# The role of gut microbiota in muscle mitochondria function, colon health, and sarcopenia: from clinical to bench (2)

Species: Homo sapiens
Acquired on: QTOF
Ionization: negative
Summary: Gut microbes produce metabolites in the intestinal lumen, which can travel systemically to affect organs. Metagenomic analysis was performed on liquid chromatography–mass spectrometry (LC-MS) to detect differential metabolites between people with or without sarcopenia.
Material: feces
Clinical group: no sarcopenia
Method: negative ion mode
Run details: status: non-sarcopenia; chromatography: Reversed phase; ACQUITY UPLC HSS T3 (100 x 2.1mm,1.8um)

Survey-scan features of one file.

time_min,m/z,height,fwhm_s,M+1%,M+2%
9.34,247.170,3.2e2,2,-,-
9.34,227.202,2.3e2,3,-,-
9.35,568.360,8.9e2,5,-,-
9.35,197.906,5.2e2,21,-,-
9.35,544.314,5.0e2,4,-,-
9.35,626.275,4.5e2,4,-,-
9.35,143.990,3.3e2,2,-,-
9.36,571.334,8.3e2,5,-,-
9.36,194.988,3.0e2,3,-,-
9.37,618.160,4.1e2,2,-,-
9.37,345.264,3.7e2,2,-,-
9.37,245.895,1.0e3,20,-,-
9.38,269.211,4.2e2,22,-,-
9.38,164.836,3.4e2,8,-,-
9.39,462.297,6.1e2,10,-,-
9.41,347.235,5.4e2,3,-,-
9.41,82.954,3.0e2,8,-,-
9.43,101.002,5.3e2,25,-,-
9.43,373.274,4.6e2,5,-,-
9.43,160.936,3.0e2,9,-,-
9.44,213.186,1.2e3,24,-,-
9.44,212.910,3.2e2,16,-,-
9.45,351.253,8.5e2,4,-,-
9.45,226.978,3.7e2,25,-,-
9.46,243.195,5.4e2,3,-,-
9.47,119.947,3.7e2,18,-,-
9.49,343.045,2.5e2,2,-,-
9.50,210.949,3.1e2,7,-,-
9.52,164.837,3.5e2,3,-,-
9.55,201.906,7.0e2,27,-,-
9.57,256.846,3.8e2,15,-,-
9.57,465.302,3.5e2,24,-,-
9.57,101.925,4.6e2,76,-,-
9.58,216.881,3.2e2,5,-,-
9.61,253.793,4.0e2,17,-,-
9.61,249.962,3.3e2,7,-,-
9.62,387.274,1.1e3,3,-,-
9.62,363.229,5.0e2,2,-,-
9.62,255.791,3.6e2,10,-,-
9.63,201.024,2.8e2,8,-,-
9.65,236.817,2.9e2,5,-,-
9.66,295.227,4.0e2,6,-,-
9.67,227.201,4.7e2,12,-,-
9.71,299.258,1.0e3,3,-,-
9.71,457.292,4.9e2,8,-,-
9.73,974.418,5.8e2,3,-,-
9.73,162.913,5.4e2,3,-,-
9.73,138.891,4.1e2,8,-,-
9.74,463.181,6.6e2,3,-,-
9.75,97.931,6.9e2,20,-,-
9.75,433.247,6.4e2,5,-,-
9.75,217.854,5.9e2,2,-,-
9.75,555.298,5.6e2,3,-,-
9.75,212.910,5.2e2,12,-,-
9.75,515.206,5.1e2,5,-,-
9.75,199.851,5.0e2,10,-,-
9.75,216.881,4.6e2,3,-,-
9.75,455.240,4.2e2,3,-,-
9.75,983.990,3.7e2,61,-,-
9.76,973.416,7.1e2,3,-,-
9.77,786.839,2.7e2,4,-,-
9.78,455.314,2.6e2,2,-,-
9.79,82.954,4.7e2,6,-,-
9.81,197.962,5.9e2,86,-,-
9.81,213.186,3.9e2,2,-,-
9.81,160.936,2.8e2,12,-,-
9.81,271.227,3.5e2,5,-,-
9.81,323.235,3.1e2,2,-,-
9.83,249.963,4.0e2,6,-,-
9.83,435.233,3.2e2,3,-,-
9.84,357.215,6.1e2,2,-,-
9.84,256.846,3.9e2,3,-,-
9.85,384.235,1.3e3,4,-,-
9.85,381.261,9.2e2,4,-,-
9.87,103.977,7.6e2,87,-,-
9.87,225.185,3.6e2,2,-,-
9.88,146.966,1.3e3,40,-,-
9.89,119.947,3.7e2,8,-,-
9.91,236.816,4.3e2,17,-,-
9.91,269.211,2.8e2,4,-,-
9.92,387.274,1.3e3,4,-,-
9.92,234.819,1.2e3,11,-,-
9.92,59.015,1.1e3,4,-,-
9.92,363.230,8.8e2,3,-,-
9.92,747.554,5.8e2,3,-,-
9.92,458.250,4.9e2,3,-,-
9.92,411.249,4.4e2,3,-,-
9.93,409.250,1.3e3,3,-,-
9.94,455.276,3.6e2,3,-,-
9.94,786.839,2.6e2,8,-,-
9.95,155.865,9.2e2,6,-,-
9.96,253.793,1.1e3,8,-,-
9.96,227.201,6.1e2,20,-,-
9.96,249.962,4.0e2,2,-,-
9.97,255.791,7.8e2,9,-,-
9.97,980.011,4.1e2,33,-,-
9.99,141.016,4.4e2,16,-,-
10.01,201.906,7.5e2,40,-,-
10.04,114.989,2.7e2,4,-,-
10.05,788.289,6.1e2,3,-,-
10.05,786.840,2.6e2,3,-,-
10.06,373.294,1.3e3,3,-,-
10.06,349.250,6.3e2,3,-,-
10.06,465.302,3.3e2,4,-,-
10.07,265.147,7.7e2,5,-,-
10.09,333.219,7.1e2,4,-,-
10.10,371.235,8.3e2,5,-,-
10.10,379.246,4.6e2,2,-,-
10.10,382.220,4.3e2,2,-,-
10.10,395.279,3.2e2,2,-,-
10.11,213.186,8.8e2,4,-,-
10.12,153.868,1.2e3,9,-,-
10.12,373.233,3.7e2,3,-,-
10.13,275.237,9.3e2,4,-,-
10.14,335.258,5.6e2,5,-,-
10.15,439.245,3.2e2,5,-,-
10.15,101.925,3.1e2,13,-,-
10.16,297.152,2.8e2,4,-,-
10.19,199.850,4.8e2,89,-,-
10.19,333.203,3.8e2,2,-,-
10.26,371.257,4.8e2,3,-,-
10.27,256.845,4.3e2,17,-,-
10.29,786.839,2.6e2,3,-,-
10.31,174.966,3.8e2,4,-,-
10.39,239.201,7.6e2,5,-,-
10.40,156.944,3.2e2,4,-,-
10.41,337.251,3.2e2,2,-,-
10.44,174.966,3.0e2,8,-,-
10.45,59.015,8.1e2,5,-,-
10.45,138.890,5.2e2,12,-,-
10.50,768.861,4.4e2,288,-,-
10.52,227.201,5.3e2,3,-,-
10.55,373.273,1.2e3,4,-,-
10.55,235.820,4.7e2,10,-,-
10.55,409.249,4.4e2,3,-,-
10.58,307.204,4.0e2,4,-,-
10.58,101.925,3.3e2,15,-,-
10.58,786.840,3.1e2,2,-,-
10.60,156.944,4.2e2,5,-,-
10.67,174.966,3.1e2,6,-,-
10.73,599.365,6.1e2,17,-,-
10.77,235.819,3.1e2,5,-,-
10.80,483.240,4.7e2,6,-,-
10.82,253.216,1.3e3,3,-,-
10.83,311.168,7.8e2,18,-,-
10.84,351.266,4.4e2,3,-,-
10.85,413.246,3.2e2,3,-,-
10.90,153.868,8.4e2,7,-,-
10.90,255.791,7.0e2,9,-,-
10.90,248.903,4.4e2,6,-,-
10.91,155.865,5.8e2,11,-,-
10.99,628.870,2.9e2,6,-,-
11.02,481.297,4.8e2,15,-,-
11.04,101.925,3.3e2,7,-,-
11.04,365.245,1.1e3,3,-,-
11.04,367.243,3.8e2,2,-,-
11.05,279.232,9.8e2,4,-,-
11.05,160.938,4.9e2,15,-,-
11.05,112.931,3.6e2,6,-,-
11.06,84.938,5.4e2,16,-,-
11.06,159.919,3.7e2,21,-,-
11.08,138.890,5.5e2,23,-,-
11.09,258.863,6.0e2,27,-,-
11.09,241.216,6.0e2,2,-,-
11.10,770.861,4.5e2,196,-,-
11.11,235.820,3.5e2,7,-,-
11.13,113.926,4.3e2,38,-,-
11.15,156.944,6.4e2,12,-,-
11.15,415.260,5.4e2,4,-,-
11.16,159.919,5.0e2,7,-,-
11.17,162.913,6.5e2,34,-,-
11.20,786.839,3.5e2,28,-,-
11.24,255.791,5.2e2,19,-,-
11.24,114.990,3.4e2,27,-,-
11.24,628.870,3.0e2,13,-,-
11.24,325.183,8.9e2,22,-,-
11.24,634.888,5.5e2,201,-,-
11.27,154.943,4.2e2,4,-,-
11.35,465.302,6.0e2,34,-,-
11.40,339.199,4.6e2,17,-,-
11.40,264.933,3.0e2,4,-,-
11.41,983.989,4.2e2,79,-,-
11.43,469.912,3.7e2,4,-,-
11.46,786.838,3.2e2,17,-,-
11.48,363.941,9.1e2,172,-,-
11.51,110.984,9.3e2,156,-,-
11.52,500.912,5.3e2,174,-,-
11.53,628.869,2.9e2,10,-,-
11.54,97.931,3.3e2,5,-,-
11.55,84.938,4.1e2,4,-,-
11.57,138.890,3.7e2,3,-,-
11.57,355.157,3.5e2,2,-,-
11.58,255.232,1.4e3,6,-,-
11.58,258.864,3.9e2,11,-,-
11.58,268.953,1.0e3,152,-,-
11.59,248.905,5.4e2,5,-,-
11.60,311.168,3.0e2,7,-,-
11.60,983.988,2.6e2,3,-,-
11.61,299.906,2.8e2,8,-,-
11.62,955.967,2.7e2,8,-,-
11.69,1036.991,7.5e2,183,-,-
11.69,114.989,3.7e2,18,-,-
11.69,983.989,3.1e2,7,-,-
11.71,628.870,2.9e2,10,-,-
11.72,381.172,3.7e2,2,-,-
11.73,282.251,4.9e2,12,-,-
11.73,97.931,3.2e2,3,-,-
11.73,135.870,3.0e2,3,-,-
11.75,156.944,5.4e2,28,-,-
11.76,249.963,4.8e2,107,-,-
11.76,84.938,3.1e2,6,-,-
11.82,160.938,4.0e2,8,-,-
11.83,520.908,9.9e2,163,-,-
11.86,393.276,4.6e2,3,-,-
11.87,325.183,2.6e2,3,-,-
11.88,204.970,6.0e2,92,-,-
11.88,174.967,3.8e2,57,-,-
11.90,226.977,8.5e2,66,-,-
11.91,499.915,6.0e2,158,-,-
11.95,514.891,1.1e3,167,-,-
11.95,612.893,4.5e2,124,-,-
11.97,269.248,7.8e2,5,-,-
11.99,60.988,5.6e2,43,-,-
12.00,114.990,3.4e2,14,-,-
12.02,786.838,3.3e2,25,-,-
12.02,364.938,7.1e2,131,-,-
12.02,650.865,5.6e2,185,-,-
12.04,325.183,3.2e2,5,-,-
12.05,529.866,6.7e2,165,-,-
12.05,284.931,6.2e2,114,-,-
12.07,197.962,9.8e2,3,-,-
12.07,103.977,9.6e2,4,-,-
12.07,201.906,1.3e3,2,-,-
12.07,156.944,9.1e2,4,-,-
12.07,307.263,7.7e2,5,-,-
12.07,97.932,7.0e2,2,-,-
12.07,119.947,6.7e2,2,-,-
12.07,485.281,6.0e2,2,-,-
12.07,79.958,4.9e2,4,-,-
12.09,101.002,1.2e3,4,-,-
12.09,276.991,4.1e2,2,-,-
12.10,363.251,9.1e2,2,-,-
12.10,467.276,7.4e2,4,-,-
12.10,138.019,5.4e2,3,-,-
12.10,635.450,3.7e2,4,-,-
12.11,493.292,1.4e3,4,31,-
12.11,269.248,6.0e2,7,-,-
12.11,509.286,5.0e2,5,-,-
12.11,255.232,4.9e2,3,-,-
12.12,381.007,1.2e3,2,-,-
12.12,365.031,8.1e2,2,-,-
12.12,86.929,5.9e2,2,-,-
12.13,395.274,1.0e3,2,-,-
12.13,201.957,1.0e3,2,-,-
12.13,538.996,6.0e2,7,-,-
12.14,157.035,1.2e3,3,-,-
12.14,599.005,9.7e2,2,-,-
12.14,346.011,7.6e2,2,-,-
12.14,397.007,7.6e2,2,-,-
12.14,520.994,4.3e2,2,-,-
12.14,696.981,4.3e2,4,-,-
12.15,674.991,1.2e3,3,-,-
12.15,756.993,6.2e2,3,-,-
12.15,352.942,5.1e2,9,-,-
12.15,202.988,3.6e2,4,-,-
12.15,472.967,2.8e2,3,-,-
12.16,536.972,1.3e3,4,-,-
12.16,156.982,9.3e2,7,-,-
12.16,694.960,6.0e2,3,-,-
12.16,396.958,5.1e2,3,-,-
12.16,381.957,4.8e2,9,-,-
12.16,832.980,4.1e2,2,-,-
12.16,354.938,3.8e2,4,-,-
12.16,774.967,3.5e2,2,-,-
12.16,412.985,3.2e2,4,-,-
12.17,772.971,1.2e3,3,-,-
12.17,848.958,9.9e2,2,-,-
12.17,632.955,9.4e2,4,-,-
12.17,710.937,7.0e2,2,-,-
12.17,334.974,6.9e2,8,-,-
12.17,866.928,5.8e2,2,-,-
12.17,554.945,5.8e2,5,-,-
12.17,930.958,4.9e2,2,-,-
12.17,792.941,4.8e2,3,-,-
12.17,535.972,4.6e2,3,-,-
12.17,129.024,4.1e2,6,-,-
12.17,982.900,4.1e2,2,-,-
12.17,728.908,3.9e2,2,-,-
12.17,652.922,3.7e2,3,-,-
12.17,712.935,3.0e2,2,-,-
12.17,474.966,8.9e2,6,-,-
12.17,377.966,8.0e2,11,-,-
12.17,238.969,7.7e2,6,-,-
12.17,790.943,7.4e2,3,-,-
12.17,568.926,5.9e2,3,-,-
12.17,634.951,5.3e2,3,-,-
12.17,650.930,5.1e2,4,-,-
12.17,726.914,4.1e2,2,-,-
12.17,428.962,3.8e2,4,-,-
12.18,174.992,8.3e2,6,-,-
12.18,370.919,7.8e2,5,-,-
12.18,414.928,6.9e2,4,-,-
12.18,350.947,5.2e2,12,-,-
12.18,570.921,4.7e2,3,-,-
12.18,476.963,4.1e2,5,-,-
12.18,588.893,3.8e2,2,-,-
12.19,270.974,9.9e2,13,-,-
12.19,368.922,8.8e2,6,-,-
12.19,175.963,7.9e2,6,-,-
12.19,131.973,6.3e2,6,-,-
12.19,386.892,5.6e2,6,-,-
12.19,177.958,5.3e2,4,-,-
12.19,388.888,5.0e2,6,-,-
12.19,214.924,3.2e2,3,-,-
12.20,413.912,6.8e2,7,-,-
12.20,176.986,6.5e2,11,-,-
12.20,190.984,4.3e2,5,-,-
12.21,212.928,9.7e2,9,-,-
12.21,415.907,4.9e2,8,-,-
12.22,379.961,7.9e2,10,-,-
12.22,316.977,5.4e2,10,-,-
12.22,239.945,4.4e2,8,-,-
12.22,392.858,2.4e2,4,-,-
12.22,151.918,3.9e2,4,-,-
12.22,344.882,2.8e2,4,-,-
12.23,237.950,1.2e3,8,-,-
12.23,204.000,8.9e2,10,-,-
12.23,231.978,5.8e2,8,-,-
12.23,394.280,2.7e2,4,-,-
12.24,361.988,6.5e2,9,-,-
12.24,372.885,5.3e2,11,-,-
12.24,143.991,3.4e2,5,-,-
12.25,370.890,4.4e2,8,-,-
12.26,61.989,1.1e3,10,-,-
12.26,214.896,5.9e2,10,-,-
12.26,188.882,5.4e2,8,-,-
12.26,190.979,4.8e2,7,-,-
12.26,255.232,3.7e2,9,-,-
12.27,212.902,5.6e2,9,-,-
12.27,119.037,3.1e2,5,-,-
12.27,276.930,5.7e2,7,-,-
12.27,127.873,5.3e2,10,-,-
12.27,103.977,4.6e2,7,-,-
12.28,352.917,1.0e3,10,-,-
12.28,213.905,6.1e2,5,-,-
12.28,215.901,4.2e2,6,-,-
12.29,129.871,5.7e2,7,-,-
12.30,240.924,1.0e3,4,-,-
12.30,274.917,6.8e2,14,-,-
12.30,186.886,5.3e2,7,-,-
12.30,242.919,5.0e2,4,-,-
12.30,150.938,4.7e2,9,-,-
12.31,206.975,5.0e2,4,-,-
12.31,101.002,4.0e2,8,-,-
12.32,141.937,3.4e2,4,-,-
12.32,159.939,3.4e2,7,-,-
12.32,160.935,3.0e2,4,-,-
12.33,191.858,1.2e3,3,-,-
12.33,189.861,1.0e3,4,-,-
12.33,194.955,9.6e2,9,-,-
12.33,147.861,5.7e2,2,-,-
12.33,148.968,5.3e2,25,-,-
12.33,170.833,5.2e2,4,-,-
12.33,178.951,4.8e2,7,-,-
12.33,232.871,3.8e2,9,-,-
12.33,193.854,3.8e2,2,-,-
12.33,110.984,2.9e2,2,-,-
12.34,145.865,1.3e3,4,-,-
12.34,243.899,9.4e2,4,-,-
12.34,216.880,8.9e2,3,-,-
12.34,177.913,7.5e2,4,-,-
12.34,218.875,6.2e2,10,-,-
12.34,172.830,5.3e2,3,-,-
12.34,168.834,5.0e2,4,-,-
12.34,245.895,3.9e2,4,-,-
12.34,292.895,2.7e2,5,-,-
12.36,168.913,1.1e3,5,-,-
12.36,259.816,9.4e2,2,-,-
12.36,170.910,6.2e2,8,-,-
12.36,250.873,3.3e2,2,-,-
12.37,166.835,1.1e3,5,-,-
12.37,172.882,6.2e2,16,-,-
12.37,94.981,5.9e2,5,-,-
12.37,92.929,5.3e2,4,-,-
12.37,768.862,2.5e2,2,-,-
12.37,171.889,8.4e2,4,-,-
12.37,955.968,8.4e2,4,-,-
12.37,146.867,5.9e2,2,-,-
12.37,188.857,5.9e2,16,-,-
12.37,173.886,5.0e2,5,-,-
12.37,182.930,4.5e2,6,-,-
12.37,83.932,2.8e2,5,-,-
12.38,190.852,9.8e2,6,-,-
12.38,212.909,3.8e2,4,-,-
12.38,253.846,3.8e2,11,-,-
12.38,226.826,2.9e2,2,-,-
12.39,193.815,1.1e3,22,-,-
12.39,216.854,8.5e2,7,-,-
12.39,208.825,4.0e2,6,-,-
12.39,163.839,3.3e2,2,-,-
